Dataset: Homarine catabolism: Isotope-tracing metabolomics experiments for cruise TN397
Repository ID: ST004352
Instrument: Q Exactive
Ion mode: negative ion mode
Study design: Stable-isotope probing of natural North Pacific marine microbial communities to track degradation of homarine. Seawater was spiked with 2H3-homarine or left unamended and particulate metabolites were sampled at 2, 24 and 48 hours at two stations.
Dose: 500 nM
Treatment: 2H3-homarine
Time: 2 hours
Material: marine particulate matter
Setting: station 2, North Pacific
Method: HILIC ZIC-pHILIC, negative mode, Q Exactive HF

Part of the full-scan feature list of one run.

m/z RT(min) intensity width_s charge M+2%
118.004 20.91 5.9e4 31 - -
112.051 20.91 5.7e4 8 - -
69.016 20.91 5.1e4 8 - -
109.003 20.91 4.6e4 59 - -
127.014 20.91 4.3e4 28 - -
168.077 20.91 3.9e4 24 - -
61.115 20.93 1.9e5 10 - -
190.073 20.93 1.2e5 72 - -
96.032 20.93 4.8e4 6 - -
190.062 20.93 4.5e4 15 - -
207.088 20.93 4.3e4 9 - -
157.011 20.94 6.7e4 44 - -
61.009 20.96 1.1e5 19 - -
196.062 20.96 6.5e4 46 - -
144.019 20.96 4.3e4 12 - -
116.927 20.97 1.9e5 112 - -
162.078 20.97 6.5e4 17 - -
85.003 20.97 6.2e4 27 - -
136.014 20.97 4.9e4 14 - -
66.017 20.97 4.8e4 11 - -
150.959 20.97 4.4e4 21 - -
172.070 20.97 4.0e4 18 - -
226.073 20.97 3.9e4 7 - -
229.084 20.97 3.9e4 7 - -
146.046 20.99 4.8e4 7 - -
132.039 20.99 3.9e4 34 - -
153.066 20.99 3.8e4 9 - -
61.036 21.01 9.3e4 20 - -
113.023 21.02 4.0e4 23 - -
96.959 21.10 4.6e5 6 - -
92.013 21.10 5.3e4 62 - -
205.159 21.10 4.3e4 12 - -
185.046 21.10 4.0e4 13 - -
123.055 21.11 3.2e5 20 - -
99.008 21.11 4.3e4 9 - -
217.073 21.13 5.7e4 20 - -
93.019 21.13 4.5e4 10 - -
125.071 21.13 4.1e4 13 - -
218.068 21.13 3.9e4 9 - -
135.982 21.13 3.8e4 7 - -
61.115 21.14 2.0e5 11 - -
200.094 21.16 6.1e4 18 - -
172.007 21.16 3.9e4 13 - -
72.008 21.18 1.1e5 22 - -
167.057 21.21 4.4e4 8 - -
61.998 21.22 8.7e4 13 - -
61.009 21.24 1.1e5 25 - -
211.912 21.25 4.2e4 5 - -
93.000 21.27 4.8e4 71 - -
114.055 21.28 4.1e4 15 - -
164.065 21.28 3.8e4 19 - -
122.035 21.30 5.4e5 5 - -
61.017 21.30 4.6e5 11 - -
61.002 21.30 8.1e4 9 - -
164.082 21.30 7.2e4 19 - -
225.089 21.30 5.2e4 7 - -
220.084 21.30 4.5e4 11 - -
61.115 21.31 2.1e5 7 - -
263.912 21.31 4.5e4 6 - -
69.016 21.33 4.0e4 18 - -
61.998 21.35 1.0e5 30 - -
66.017 21.35 7.2e4 13 - -
61.027 21.36 9.4e4 7 - -
68.024 21.38 4.8e4 20 - -
211.912 21.38 3.8e4 4 - -
203.057 21.39 4.9e4 21 - -
102.019 21.39 3.9e4 25 - -
232.084 21.42 4.4e4 13 - -
122.071 21.45 4.6e4 39 - -
182.056 21.45 4.5e4 16 - -
143.045 21.45 4.0e4 8 - -
124.059 21.45 3.9e4 6 - -
117.019 21.47 8.7e4 8 - -
61.027 21.47 8.5e4 6 - -
126.030 21.47 8.1e4 33 - -
66.017 21.47 6.5e4 35 - -
131.043 21.47 3.9e4 15 - -
156.041 21.49 4.2e4 6 - -
103.039 21.49 3.8e4 19 - -
97.040 21.50 4.1e5 52 - -
101.060 21.50 2.0e5 180 - -
123.038 21.50 6.1e4 24 - -
126.019 21.50 4.9e4 32 - -
114.055 21.50 4.1e4 41 - -
86.024 21.52 5.2e5 37 - -
61.036 21.52 9.6e4 40 - -
69.016 21.53 4.5e4 8 - -
167.057 21.53 4.2e4 9 - -
102.055 21.55 5.8e4 59 - -
61.016 21.56 5.6e5 4 - -
124.051 21.56 4.2e5 242 - -
61.027 21.56 9.4e4 16 - -
204.089 21.56 9.0e4 11 - -
174.078 21.56 8.6e4 14 - -
91.039 21.56 5.1e4 27 - -
225.089 21.56 5.0e4 17 - -
168.041 21.56 4.7e4 18 - -
121.059 21.56 4.1e4 8 - -
172.007 21.56 3.8e4 14 - -
61.017 21.58 4.9e5 4 - -
68.024 21.59 5.8e4 18 - -
207.088 21.59 4.0e4 7 - -
256.947 21.62 4.3e4 10 - -
214.080 21.64 8.3e4 44 - -
150.959 21.64 4.6e4 40 - -
108.032 21.64 4.5e4 17 - -
110.037 21.66 4.3e4 7 - -
61.115 21.69 2.4e5 19 - -
208.949 21.72 4.2e4 18 - -
134.071 21.73 1.3e5 123 - -
174.067 21.73 9.9e4 19 - -
185.046 21.73 5.4e4 38 - -
230.105 21.73 5.2e4 29 - -
203.057 21.73 4.8e4 24 - -
205.159 21.73 4.4e4 16 - -
199.073 21.73 4.3e4 30 - -
120.056 21.75 5.3e5 87 1 -
118.040 21.75 4.0e5 137 - -
96.056 21.75 2.0e5 30 - -
61.009 21.75 1.4e5 32 - -
96.032 21.75 5.1e4 6 - -
153.066 21.75 4.9e4 30 - -
229.084 21.75 4.6e4 6 - -
180.041 21.75 4.4e4 17 - -
90.009 21.76 5.2e5 160 - -
99.019 21.76 3.8e5 118 - -
125.035 21.76 2.8e5 114 - -
92.032 21.76 1.4e5 57 - -
107.037 21.76 6.6e4 11 - -
225.089 21.76 5.7e4 8 - -
232.084 21.76 5.7e4 7 - -
218.068 21.76 4.6e4 6 - -
117.091 21.76 4.0e4 13 - -
115.075 21.78 3.0e5 69 - -
93.019 21.78 4.8e4 56 - -
112.051 21.79 5.4e4 13 - -
109.941 21.79 4.9e4 20 - -
117.003 21.79 3.9e4 9 - -
122.054 21.81 3.8e4 10 - -
196.062 21.83 5.8e4 50 - -
103.029 21.83 4.5e4 7 - -
164.057 21.83 4.4e4 15 - -
82.048 21.83 4.1e4 7 - -
84.008 21.84 1.9e5 372 - -
61.009 21.84 1.6e5 16 - -
97.040 21.87 5.2e5 37 - -
115.014 21.87 7.2e4 58 - -
80.024 21.87 7.2e4 30 - -
135.038 21.87 5.0e4 33 - -
182.056 21.87 4.8e4 26 - -
132.039 21.87 4.7e4 26 - -
217.073 21.87 4.2e4 15 - -
96.959 21.89 4.5e5 6 - -
61.004 21.89 1.1e5 13 - -
157.011 21.89 5.2e4 29 - -
158.072 21.89 4.9e4 14 - -
83.032 21.89 4.0e4 11 - -
98.966 21.90 4.3e5 14 - -
137.940 21.90 9.4e4 61 - -
148.062 21.92 4.3e4 33 - -
167.057 21.95 3.9e4 22 - -
210.078 21.96 6.3e4 25 - -
218.068 21.96 4.0e4 21 - -
82.040 22.00 5.6e5 14 - -
176.057 22.00 5.6e4 42 - -
256.947 22.00 4.7e4 32 - -
122.071 22.00 4.5e4 39 - -
213.087 22.00 4.4e4 10 - -
88.039 22.00 4.2e4 27 - -
89.013 22.01 2.3e5 78 - -
177.041 22.01 6.5e4 99 - -
147.055 22.01 5.5e4 112 - -
168.041 22.01 5.2e4 42 - -
185.046 22.01 5.0e4 19 - -
103.029 22.01 4.1e4 12 - -
61.115 22.06 2.2e5 4 - -
61.027 22.06 9.1e4 57 - -
144.019 22.06 5.0e4 7 - -
208.950 22.06 4.7e4 10 - -
241.084 22.06 3.9e4 8 - -
201.078 22.07 1.2e5 35 - -
169.051 22.07 7.9e4 12 - -
203.093 22.07 6.0e4 60 - -
203.057 22.07 5.9e4 10 - -
243.100 22.07 4.7e4 14 - -
228.070 22.07 4.3e4 36 - -
207.088 22.07 4.1e4 26 - -
170.047 22.07 4.0e4 8 - -
110.043 22.09 1.5e5 33 - -
61.027 22.09 6.3e4 8 - -
86.024 22.10 5.5e5 43 - -
117.019 22.10 1.3e5 9 - -
158.035 22.10 7.4e4 11 - -
183.067 22.10 6.4e4 74 - -
228.089 22.10 6.2e4 28 - -
153.030 22.10 5.4e4 70 - -
176.082 22.10 5.2e4 34 - -
214.080 22.12 8.8e4 31 - -
115.029 22.12 8.0e4 15 - -
185.083 22.12 7.8e4 21 - -
61.036 22.12 7.2e4 33 - -
136.014 22.12 5.2e4 18 - -
121.059 22.14 4.6e4 25 - -
69.016 22.15 5.4e4 21 - -
61.115 22.18 1.8e5 14 - -
124.039 22.18 5.1e4 28 - -
232.084 22.18 4.3e4 24 - -
217.073 22.18 3.8e4 9 - -
283.264 22.21 4.8e4 53 - -
199.073 22.21 4.3e4 33 - -
141.066 22.26 8.0e4 13 - -
158.072 22.26 5.1e4 30 - -
228.070 22.26 4.7e4 8 - -
215.009 22.26 4.3e4 8 - -
157.011 22.27 6.4e4 56 - -
84.044 22.35 4.8e4 20 - -
96.959 22.37 5.5e5 6 - -
61.001 22.37 5.1e5 38 - -
211.073 22.37 3.8e4 7 - -
164.065 22.38 5.1e4 14 - -
103.039 22.40 4.2e4 33 - -
61.017 22.43 3.6e5 6 - -
131.043 22.43 4.1e4 24 - -
82.048 22.43 3.8e4 10 - -
95.024 22.46 4.9e5 25 - -
112.998 22.46 1.4e5 173 - -
68.024 22.46 5.9e4 18 - -
228.070 22.46 4.0e4 4 - -
98.966 22.48 4.4e5 70 - -
205.159 22.48 4.0e4 15 - -
191.093 22.51 6.2e4 67 - -
66.017 22.51 5.7e4 29 - -
86.024 22.52 5.6e5 7 - -
61.115 22.52 2.3e5 12 - -
92.959 22.54 5.7e4 59 - -
61.009 22.55 1.6e5 13 - -
109.941 22.55 5.3e4 73 - -
188.057 22.58 9.7e4 32 - -
214.080 22.58 7.7e4 30 - -
148.062 22.58 5.9e4 23 - -
125.054 22.58 3.8e4 12 - -
151.062 22.60 1.0e5 61 - -
132.019 22.60 8.5e4 19 - -
146.054 22.60 7.0e4 12 - -
84.044 22.60 4.6e4 20 - -
192.077 22.60 4.4e4 12 - -
96.032 22.60 4.1e4 10 - -
208.949 22.60 4.0e4 13 - -
232.084 22.61 4.8e4 37 - -
219.088 22.61 4.8e4 7 - -
143.035 22.63 7.4e4 21 - -
155.035 22.63 5.7e4 41 - -
194.057 22.63 4.2e4 19 - -
103.029 22.63 4.1e4 17 - -
86.024 22.66 5.0e5 5 1 -
96.056 22.66 1.6e5 43 - -
122.071 22.66 5.1e4 41 - -
229.084 22.66 4.2e4 8 - -
187.062 22.68 1.8e5 48 - -
202.073 22.68 1.4e5 19 - -
115.006 22.68 6.3e4 79 - -
218.068 22.68 5.5e4 48 - -
230.105 22.68 5.0e4 4 - -
225.089 22.68 4.6e4 34 - -
170.047 22.68 4.5e4 11 - -
189.041 22.68 4.1e4 17 - -
105.045 22.69 5.8e5 43 - -
130.040 22.69 4.4e5 80 - -
107.043 22.69 3.5e5 107 - -
157.051 22.69 3.0e5 155 - -
158.046 22.69 9.3e4 8 - -
61.036 22.69 8.6e4 42 - -
117.045 22.69 7.5e4 55 - -
168.041 22.69 6.4e4 13 - -
96.027 22.69 6.3e4 15 - -
108.032 22.69 4.8e4 14 - -
205.159 22.69 4.2e4 12 - -
120.056 22.71 5.7e5 70 - -
97.040 22.71 5.7e5 87 - -
93.008 22.71 5.2e5 143 - -
123.055 22.71 4.3e5 117 - -
189.078 22.71 2.1e5 143 - -
61.115 22.71 1.8e5 6 - -
117.020 22.71 1.4e5 19 - -
156.056 22.71 8.9e4 12 - -
118.004 22.71 7.1e4 40 - -
210.078 22.71 6.8e4 8 - -
119.035 22.71 6.5e4 31 - -
196.062 22.71 6.4e4 33 - -
176.057 22.71 6.2e4 58 - -
243.100 22.71 5.6e4 8 - -
164.065 22.71 5.3e4 56 - -
176.065 22.71 4.5e4 7 - -
61.017 22.72 5.5e5 14 - -
116.024 22.72 2.6e5 47 - -
228.089 22.72 7.9e4 24 - -
61.004 22.72 7.5e4 25 - -
226.073 22.72 6.7e4 5 - -
167.057 22.72 5.7e4 45 - -
207.088 22.72 5.5e4 26 - -
93.019 22.74 5.2e4 42 - -
158.072 22.75 4.9e4 25 - -
91.039 22.77 5.4e4 45 - -
61.027 22.79 9.3e4 11 - -
122.043 22.79 4.6e4 16 - -
139.014 22.79 4.5e4 9 - -
171.138 22.79 3.9e4 12 - -
124.051 22.80 4.7e5 113 - -
61.009 22.80 1.9e5 17 - -
61.115 22.80 1.8e5 5 - -
108.056 22.80 1.5e5 111 - -
117.020 22.80 1.1e5 18 - -
216.089 22.80 1.0e5 53 - -
180.077 22.80 7.2e4 87 - -
199.062 22.80 6.4e4 20 - -
80.024 22.80 6.2e4 46 - -
92.013 22.80 6.0e4 57 - -
168.077 22.80 5.9e4 31 - -
185.046 22.80 5.1e4 44 - -
217.073 22.80 5.1e4 52 - -
139.062 22.80 4.8e4 20 - -
113.023 22.80 4.0e4 12 - -
133.040 22.82 1.8e5 44 - -
121.059 22.82 4.6e4 5 - -
180.041 22.82 4.4e4 26 - -
220.084 22.85 4.3e4 45 - -
83.032 22.88 5.1e4 32 - -
176.082 22.88 4.5e4 26 - -
79.029 22.89 1.2e5 109 - -
125.071 22.89 6.2e4 25 - -
181.072 22.89 5.3e4 17 - -
121.003 22.89 4.5e4 21 - -
146.046 22.89 4.4e4 6 - -
169.051 22.91 4.9e4 19 - -
144.019 22.91 4.2e4 8 - -
61.027 22.93 7.4e4 7 - -
84.044 22.93 4.8e4 6 - -
145.040 22.93 4.2e4 11 - -
192.077 22.96 5.4e4 14 - -
77.013 22.96 5.2e4 23 - -
89.013 22.97 2.2e5 62 - -
61.115 22.97 1.9e5 12 - -
139.014 22.97 4.2e4 6 - -
117.020 22.99 1.0e5 6 - -
61.027 22.99 8.8e4 7 - -
96.044 22.99 6.8e4 73 - -
117.003 22.99 4.6e4 31 - -
61.017 23.01 5.4e5 12 - -
61.009 23.02 1.5e5 6 - -
115.003 23.02 4.0e4 9 - -
159.030 23.04 7.2e4 62 - -
172.051 23.04 5.5e4 48 - -
189.041 23.04 4.0e4 17 - -
82.040 23.05 4.9e5 10 - -
61.115 23.05 2.0e5 14 - -
61.002 23.05 9.2e4 8 - -
136.014 23.05 6.1e4 17 - -
68.024 23.05 4.8e4 21 - -
214.080 23.07 7.1e4 14 - -
163.051 23.08 4.4e4 16 - -
61.009 23.11 1.2e5 7 - -
131.990 23.11 4.6e4 22 - -
133.984 23.14 2.9e5 114 - -
61.004 23.14 7.9e4 47 - -
61.027 23.21 8.3e4 29 - -
191.057 23.27 1.1e5 6 - -
139.061 23.27 4.3e4 7 - -
143.070 23.27 3.9e4 35 - -
185.046 23.28 4.9e4 9 - -
169.051 23.28 4.1e4 7 - -
84.021 23.30 4.1e4 20 - -
84.044 23.31 4.4e4 6 - -
168.077 23.31 4.0e4 38 - -
99.019 23.33 5.6e5 69 - -
94.004 23.33 2.5e5 7 - -
85.003 23.33 1.4e5 24 - -
141.030 23.33 1.0e5 19 - -
109.003 23.33 6.5e4 17 - -
190.062 23.33 6.0e4 21 - -
161.082 23.33 5.5e4 26 - -
204.089 23.33 4.0e4 14 - -
147.030 23.34 9.8e4 63 - -
96.027 23.34 5.8e4 29 - -
117.003 23.34 5.4e4 60 - -
145.040 23.34 4.1e4 19 - -
146.046 23.34 3.8e4 11 - -
94.992 23.36 2.5e5 57 - -
61.115 23.36 1.9e5 6 - -
144.019 23.36 3.8e4 18 - -
156.056 23.39 4.2e4 18 - -
135.030 23.41 1.5e5 17 - -
179.057 23.41 1.4e5 18 - -
115.014 23.41 1.2e5 50 - -
117.020 23.41 1.2e5 18 - -
106.016 23.41 6.7e4 15 - -
208.072 23.41 4.6e4 16 - -
114.055 23.42 4.0e4 30 - -
137.071 23.44 4.2e4 6 - -
199.062 23.44 4.1e4 11 - -
61.996 23.45 5.6e5 18 - -
